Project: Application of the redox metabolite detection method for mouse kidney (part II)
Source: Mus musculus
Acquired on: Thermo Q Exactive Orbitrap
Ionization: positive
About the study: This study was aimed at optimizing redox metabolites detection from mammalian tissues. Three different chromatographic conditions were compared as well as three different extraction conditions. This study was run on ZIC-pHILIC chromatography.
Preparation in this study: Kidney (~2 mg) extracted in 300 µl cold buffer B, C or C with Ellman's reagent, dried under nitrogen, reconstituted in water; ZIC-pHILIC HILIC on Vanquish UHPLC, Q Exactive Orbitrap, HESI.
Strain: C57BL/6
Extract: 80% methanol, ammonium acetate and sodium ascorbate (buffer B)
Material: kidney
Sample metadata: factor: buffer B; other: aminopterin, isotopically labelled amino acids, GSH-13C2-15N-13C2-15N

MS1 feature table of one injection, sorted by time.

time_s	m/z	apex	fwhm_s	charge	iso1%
292	305.014	9.2e4	24	-	-
292	74.098	6.5e4	27	-	-
292	853.724	4.1e4	10	-	-
292	188.129	3.9e4	19	-	-
294	413.138	5.5e5	24	1	23
294	241.154	3.9e5	28	1	17
294	318.191	2.1e5	24	-	-
294	298.114	2.1e5	21	-	-
294	250.051	1.6e5	19	-	-
294	255.145	1.4e5	31	-	-
294	371.032	8.9e4	19	-	-
294	311.022	8.5e4	24	-	-
294	361.139	7.8e4	24	-	-
294	464.145	6.7e4	30	-	-
294	437.346	6.7e4	94	-	-
294	208.100	6.2e4	16	-	-
294	314.146	5.5e4	42	-	-
294	227.102	5.4e4	13	-	-
294	881.754	4.8e4	16	-	-
294	180.032	4.7e4	15	-	-
295	113.035	5.6e5	21	-	-
295	245.077	3.6e5	19	-	-
295	150.076	3.5e5	21	-	-
295	162.076	3.2e5	27	-	-
295	267.059	2.0e5	16	-	-
295	149.060	1.3e5	28	-	-
295	181.053	1.1e5	22	-	-
295	210.050	1.0e5	24	-	-
295	131.049	9.8e4	21	-	-
295	454.120	9.8e4	16	-	-
295	103.054	8.6e4	21	-	-
295	123.964	5.1e4	21	-	-
295	444.332	4.8e4	15	-	-
295	573.492	3.9e4	18	-	-
297	175.110	3.9e5	19	-	-
297	223.069	2.9e5	18	-	-
297	213.098	2.0e5	178	-	-
297	322.106	1.1e5	46	-	-
297	166.080	1.1e5	9	-	-
297	128.101	8.5e4	21	-	-
297	283.033	7.8e4	13	-	-
297	533.111	6.4e4	13	-	-
297	167.083	6.2e4	10	-	-
297	332.005	4.3e4	12	-	-
298	289.040	3.3e5	22	-	-
298	272.149	5.4e4	24	-	-
300	301.139	1.1e5	22	-	-
300	252.071	7.0e4	21	-	-
300	482.405	5.0e4	27	-	-
301	360.202	5.4e5	27	1	22
301	229.155	5.2e5	21	1	14
301	379.238	3.1e5	202	-	-
301	276.180	2.9e5	24	-	-
301	193.101	2.1e5	18	-	-
301	338.087	1.5e5	27	-	-
301	330.060	1.1e5	24	-	-
301	221.059	1.0e5	40	-	-
301	178.036	6.9e4	110	-	-
301	179.064	5.4e4	43	-	-
301	232.170	5.3e4	58	-	-
301	230.175	5.1e4	33	-	-
301	177.055	4.5e4	37	-	-
303	312.152	2.2e5	12	-	-
303	120.066	1.3e5	30	-	-
303	223.034	9.6e4	24	-	-
303	253.118	7.0e4	34	-	-
303	576.411	6.2e4	86	-	-
303	250.104	5.9e4	30	-	-
303	205.133	5.6e4	18	-	-
303	250.188	5.6e4	37	-	-
303	246.110	4.9e4	9	-	-
304	139.098	2.0e5	19	-	-
304	289.176	1.6e5	22	-	-
304	429.133	1.6e5	22	-	-
304	193.122	5.2e4	13	-	-
304	254.175	5.0e4	31	-	-
304	197.154	4.6e4	12	-	-
306	137.038	3.3e5	24	-	-
306	119.035	1.4e5	9	-	-
306	236.022	1.3e5	27	-	-
306	203.184	8.2e4	101	-	-
306	156.138	7.4e4	91	-	-
306	74.098	6.6e4	18	-	-
306	229.216	6.1e4	31	-	-
306	282.118	6.1e4	34	-	-
306	109.101	6.0e4	48	-	-
306	237.170	5.8e4	7	-	-
306	620.436	5.8e4	10	-	-
306	823.757	4.9e4	18	-	-
306	237.105	4.7e4	12	-	-
306	129.091	4.7e4	42	-	-
306	231.097	4.5e4	16	-	-
306	139.018	4.0e4	30	-	-
307	184.024	2.2e5	21	-	-
307	246.133	5.5e4	13	-	-
307	170.117	5.2e4	15	-	-
309	201.052	4.4e5	21	-	-
309	137.090	2.0e5	13	-	-
309	317.149	6.5e4	85	-	-
309	127.016	6.0e4	13	-	-
309	128.071	5.0e4	31	-	-
309	185.117	4.7e4	9	-	-
310	240.109	4.4e5	30	-	-
310	137.053	3.5e5	21	-	-
310	137.003	2.8e5	19	-	-
310	146.027	2.2e5	21	-	-
310	183.101	2.1e5	21	-	-
310	245.998	1.2e5	21	-	-
310	210.135	1.1e5	21	-	-
310	144.927	8.7e4	83	-	-
310	417.040	5.9e4	54	-	-
310	342.170	5.3e4	24	-	-
310	82.014	5.2e4	12	-	-
310	163.112	4.8e4	15	-	-
310	107.070	4.5e4	15	-	-
310	139.075	4.4e4	19	-	-
310	118.068	4.3e4	15	-	-
312	247.129	1.9e5	24	-	-
312	105.954	8.0e4	141	-	-
312	98.984	7.2e4	56	-	-
312	404.143	6.5e4	21	-	-
312	252.123	6.3e4	33	-	-
312	131.118	6.1e4	37	-	-
312	247.166	5.7e4	30	-	-
313	303.071	1.7e5	21	-	-
313	225.146	8.9e4	21	-	-
313	169.097	5.5e4	22	-	-
313	280.162	5.4e4	34	-	-
313	154.086	4.8e4	31	-	-
313	234.149	4.4e4	12	-	-
313	74.060	4.3e4	13	-	-
313	186.160	3.9e4	25	-	-
315	148.060	3.3e5	46	-	-
315	362.086	3.3e5	24	-	-
315	119.035	2.0e5	13	-	-
315	164.038	1.7e5	22	-	-
315	196.060	1.5e5	22	-	-
315	239.994	1.5e5	18	-	-
315	130.123	1.3e5	22	-	-
315	328.175	7.5e4	31	-	-
315	221.154	6.8e4	39	-	-
315	192.087	6.1e4	12	-	-
315	193.002	5.3e4	9	-	-
315	338.342	4.7e4	43	-	-
315	194.154	4.7e4	13	-	-
315	142.086	4.6e4	19	-	-
316	228.098	9.4e4	24	-	-
316	255.134	9.2e4	25	-	-
316	180.102	7.7e4	61	-	-
316	394.352	5.5e4	50	-	-
316	241.992	4.8e4	12	-	-
316	202.035	4.2e4	12	-	-
316	237.123	4.0e4	12	-	-
317	181.010	3.0e5	21	-	-
317	112.051	1.8e5	18	-	-
317	121.028	1.6e5	24	-	-
317	143.154	1.2e5	55	-	-
317	320.207	7.5e4	21	-	-
317	160.120	7.5e4	36	-	-
317	364.136	5.8e4	43	-	-
317	148.025	5.4e4	27	-	-
317	758.220	5.3e4	24	-	-
317	118.069	5.1e4	19	-	-
317	354.124	4.6e4	13	-	-
319	197.078	8.0e4	12	-	-
319	202.992	7.7e4	19	-	-
319	196.984	7.4e4	18	-	-
319	236.150	5.9e4	18	-	-
319	198.113	4.3e4	10	-	-
320	311.040	3.5e5	21	-	-
320	224.186	6.1e4	21	-	-
320	432.238	6.0e4	86	-	-
320	244.111	5.4e4	16	-	-
320	115.112	4.7e4	15	-	-
320	220.178	3.9e4	15	-	-
320	125.096	3.8e4	25	-	-
322	200.128	1.9e5	27	-	-
322	296.063	1.5e5	19	-	-
322	178.086	1.2e5	18	-	-
322	74.098	5.2e4	10	-	-
322	358.201	4.8e4	22	-	-
322	175.999	4.6e4	18	-	-
323	256.175	3.8e4	15	-	-
325	173.092	5.7e5	21	1	9
325	160.025	2.1e5	25	-	-
325	689.160	2.0e5	30	1	26
325	172.170	1.1e5	199	-	-
325	710.138	9.3e4	31	-	-
325	951.002	6.1e4	18	-	-
325	336.311	5.7e4	43	-	-
325	337.004	5.2e4	6	-	-
325	206.067	5.0e4	49	-	-
325	168.138	3.9e4	13	-	-
326	256.097	1.5e5	19	-	-
326	144.095	9.9e4	15	-	-
326	247.092	8.5e4	24	-	-
326	275.157	7.1e4	15	-	-
326	226.159	4.8e4	19	-	-
326	248.113	4.8e4	12	-	-
326	482.405	4.1e4	7	-	-
